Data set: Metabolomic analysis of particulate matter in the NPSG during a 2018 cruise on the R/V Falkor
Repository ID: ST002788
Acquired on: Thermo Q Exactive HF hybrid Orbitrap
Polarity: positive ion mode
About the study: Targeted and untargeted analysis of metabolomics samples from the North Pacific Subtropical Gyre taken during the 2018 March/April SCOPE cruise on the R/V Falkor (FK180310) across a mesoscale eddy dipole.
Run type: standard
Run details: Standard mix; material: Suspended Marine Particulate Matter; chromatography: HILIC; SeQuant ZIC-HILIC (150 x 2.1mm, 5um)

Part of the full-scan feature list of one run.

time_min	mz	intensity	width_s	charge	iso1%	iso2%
2.66	83.050	4.1e4	7	-	-	-
2.66	142.123	4.0e4	7	-	-	-
2.66	181.109	3.9e4	7	-	-	-
2.67	85.077	4.9e4	31	-	-	-
2.69	168.096	1.6e5	28	-	-	-
2.69	322.848	8.3e4	19	-	-	-
2.69	192.888	6.2e4	144	-	-	-
2.69	196.133	4.8e4	37	-	-	-
2.69	138.055	4.2e4	7	-	-	-
2.69	397.974	4.0e4	7	-	-	-
2.69	167.118	3.9e4	10	-	-	-
2.70	129.066	4.2e4	32	-	-	-
2.70	198.149	3.8e4	8	-	-	-
2.70	152.948	3.8e4	7	-	-	-
2.73	79.022	5.4e4	23	-	-	-
2.73	177.091	4.4e4	17	-	-	-
2.73	292.139	4.3e4	20	-	-	-
2.73	207.124	4.0e4	13	-	-	-
2.76	95.050	6.7e4	26	-	-	-
2.76	282.120	4.3e4	8	-	-	-
2.76	434.239	3.8e4	6	-	-	-
2.78	97.040	1.0e5	30	-	-	-
2.78	253.108	7.1e4	6	-	-	-
2.78	131.075	5.9e4	21	-	-	-
2.78	360.238	4.5e4	34	-	-	-
2.78	207.138	4.2e4	11	-	-	-
2.78	223.096	4.0e4	25	-	-	-
2.79	234.064	5.0e4	15	-	-	-
2.86	95.049	6.7e4	6	-	-	-
2.86	167.143	4.3e4	18	-	-	-
2.86	225.123	4.0e4	22	-	-	-
2.89	113.096	4.2e4	13	-	-	-
2.90	304.212	4.2e4	6	-	-	-
2.93	85.077	2.8e5	3	-	-	-
2.93	103.087	2.7e5	4	-	-	-
2.93	113.108	2.4e5	4	-	-	-
2.93	112.087	2.1e5	5	-	-	-
2.93	144.928	2.0e5	4	-	-	-
2.93	89.071	1.7e5	5	-	-	-
2.93	116.119	1.4e5	83	-	-	-
2.93	103.051	1.0e5	36	-	-	-
2.93	88.051	1.0e5	8	-	-	-
2.93	154.098	9.1e4	12	-	-	-
2.93	117.103	7.8e4	21	-	-	-
2.93	175.039	6.5e4	16	-	-	-
2.93	105.066	6.5e4	6	-	-	-
2.93	122.970	6.2e4	54	-	-	-
2.93	283.115	6.2e4	216	-	-	-
2.93	187.945	6.0e4	6	-	-	-
2.93	181.109	5.9e4	11	-	-	-
2.93	121.973	5.5e4	9	-	-	-
2.93	150.103	5.2e4	58	-	-	-
2.93	232.119	4.8e4	16	-	-	-
2.93	106.066	4.3e4	14	-	-	-
2.93	148.097	4.1e4	13	-	-	-
2.95	95.049	6.3e4	6	-	-	-
2.96	222.149	6.4e4	359	-	-	-
2.96	119.069	4.3e4	29	-	-	-
2.96	159.117	4.0e4	6	-	-	-
2.96	228.131	3.8e4	8	-	-	-
2.98	294.155	4.4e4	38	-	-	-
2.98	192.138	4.0e4	10	-	-	-
2.99	313.164	7.3e4	270	-	-	-
2.99	137.082	6.8e4	44	-	-	-
2.99	341.158	6.0e4	122	-	-	-
2.99	136.076	5.3e4	79	-	-	-
2.99	240.142	5.1e4	27	-	-	-
2.99	327.142	5.1e4	28	-	-	-
2.99	153.074	5.1e4	28	-	-	-
2.99	286.165	5.0e4	8	-	-	-
2.99	189.113	4.8e4	33	-	-	-
2.99	376.197	4.2e4	5	-	-	-
2.99	172.181	3.9e4	9	-	-	-
3.01	390.212	4.6e4	5	-	-	-
3.01	335.189	4.4e4	17	-	-	-
3.02	178.123	5.2e4	209	-	-	-
3.02	224.128	4.2e4	8	-	-	-
3.05	398.994	7.4e4	53	-	-	-
3.05	125.091	5.4e4	20	-	-	-
3.05	348.238	4.6e4	11	-	-	-
3.05	274.201	4.2e4	7	-	-	-
3.08	237.149	8.5e4	285	-	-	-
3.08	147.978	8.3e4	33	-	-	-
3.10	502.711	1.7e5	15	-	-	-
3.10	417.775	1.5e5	16	-	-	-
3.10	392.228	1.4e5	292	-	-	-
3.10	547.816	1.4e5	24	-	-	-
3.10	283.154	1.1e5	279	-	-	-
3.10	149.014	1.0e5	27	-	-	-
3.10	336.326	9.9e4	258	-	-	-
3.10	394.244	7.7e4	235	-	-	-
3.10	410.239	7.1e4	94	-	-	-
3.10	251.127	7.1e4	173	-	-	-
3.10	221.897	6.8e4	15	-	-	-
3.10	502.920	6.6e4	27	-	-	-
3.10	287.148	6.6e4	122	-	-	-
3.10	341.196	6.5e4	339	-	-	-
3.10	297.170	6.2e4	156	-	-	-
3.10	211.973	6.0e4	12	-	-	-
3.10	267.121	5.9e4	62	-	-	-
3.10	126.091	5.6e4	8	-	-	-
3.10	169.069	5.2e4	8	-	-	-
3.10	207.124	4.9e4	17	-	-	-
3.10	216.124	4.9e4	28	-	-	-
3.10	343.174	4.8e4	38	-	-	-
3.10	438.270	4.8e4	9	-	-	-
3.10	185.154	4.7e4	30	-	-	-
3.10	275.149	4.5e4	8	-	-	-
3.11	105.954	3.1e5	32	-	-	-
3.11	336.202	2.6e5	422	-	-	-
3.11	250.942	2.1e5	18	-	-	-
3.11	152.948	1.6e5	24	-	-	-
3.11	533.800	1.4e5	25	-	-	-
3.11	236.910	1.3e5	22	-	-	-
3.11	187.004	9.1e4	37	-	-	-
3.11	167.007	8.3e4	26	-	-	-
3.11	271.116	8.3e4	99	-	-	-
3.11	506.708	6.8e4	15	-	-	-
3.11	311.185	6.2e4	179	-	-	-
3.11	378.249	5.8e4	44	-	-	-
3.11	314.908	4.9e4	28	-	-	-
3.11	221.117	4.9e4	15	-	-	-
3.11	207.102	4.7e4	28	-	-	-
3.13	411.989	2.4e5	91	-	-	-
3.13	252.940	2.0e5	22	-	-	-
3.13	87.092	1.9e5	5	-	-	-
3.13	504.709	1.5e5	15	-	-	-
3.13	162.009	1.3e5	19	-	-	-
3.13	531.802	1.2e5	21	-	-	-
3.13	500.922	8.3e4	28	-	-	-
3.13	164.007	7.9e4	19	-	-	-
3.13	154.947	7.5e4	21	-	-	-
3.13	95.050	7.4e4	25	-	-	-
3.13	397.974	7.2e4	49	-	-	-
3.13	285.817	6.3e4	18	-	-	-
3.13	292.139	6.0e4	62	-	-	-
3.13	219.899	5.9e4	14	-	-	-
3.13	311.147	5.7e4	65	-	-	-
3.13	196.097	5.5e4	9	-	-	-
3.13	154.098	5.2e4	5	-	-	-
3.13	422.238	4.9e4	16	-	-	-
3.13	638.746	4.0e4	4	-	-	-
3.14	123.965	1.8e5	27	-	-	-
3.14	193.122	1.4e5	469	-	-	-
3.14	283.819	1.4e5	17	-	-	-
3.14	188.128	1.4e5	503	-	-	-
3.14	312.909	1.1e5	46	-	-	-
3.14	281.821	1.0e5	17	-	-	-
3.14	370.963	9.4e4	56	-	-	-
3.14	253.106	9.1e4	33	-	-	-
3.14	212.897	8.2e4	18	-	-	-
3.14	227.212	7.6e4	281	-	-	-
3.14	535.798	7.2e4	21	-	-	-
3.14	137.065	6.8e4	21	-	-	-
3.14	158.027	6.4e4	69	-	-	-
3.14	256.264	6.2e4	178	-	-	-
3.14	284.295	5.8e4	222	-	-	-
3.14	254.938	5.0e4	9	-	-	-
3.14	593.641	4.9e4	8	-	-	-
3.14	244.191	4.5e4	49	-	-	-
3.14	297.132	4.4e4	8	-	-	-
3.14	376.197	4.4e4	39	-	-	-
3.14	288.290	4.4e4	7	-	-	-
3.16	328.842	2.3e5	18	-	-	-
3.16	456.885	1.9e5	27	-	-	-
3.16	458.883	1.7e5	28	-	-	-
3.16	354.940	1.7e5	48	-	-	-
3.16	145.979	1.6e5	37	-	-	-
3.16	545.817	1.0e5	22	-	-	-
3.16	418.243	7.0e4	115	-	-	-
3.16	636.748	6.4e4	16	-	-	-
3.16	152.057	5.4e4	22	-	-	-
3.16	337.205	5.4e4	32	-	-	-
3.16	390.249	5.1e4	62	-	-	-
3.16	223.096	5.0e4	12	-	-	-
3.16	216.086	4.9e4	11	-	-	-
3.16	272.149	4.7e4	9	-	-	-
3.16	313.143	4.6e4	48	-	-	-
3.16	191.107	4.5e4	18	-	-	-
3.17	196.885	1.1e5	20	-	-	-
3.17	210.899	8.9e4	21	-	-	-
3.17	326.925	7.1e4	25	-	-	-
3.17	105.045	5.6e4	141	-	-	-
3.17	373.962	5.2e4	20	-	-	-
3.17	325.201	5.2e4	41	-	-	-
3.19	215.128	1.5e5	411	-	-	-
3.19	500.713	7.7e4	15	-	-	-
3.19	153.127	5.3e4	44	-	-	-
3.19	102.022	4.7e4	6	-	-	-
3.19	460.880	4.6e4	6	-	-	-
3.21	334.186	2.7e5	480	-	-	-
3.21	341.872	8.9e4	20	-	-	-
3.22	170.089	6.9e4	371	-	-	-
3.22	549.814	6.7e4	16	-	-	-
3.22	304.212	5.1e4	44	-	-	-
3.22	160.915	4.5e4	8	-	-	-
3.24	137.059	4.9e4	4	-	-	-
3.25	130.967	1.2e5	33	-	-	-
3.25	374.217	6.3e4	230	-	-	-
3.27	276.196	2.8e5	532	-	-	-
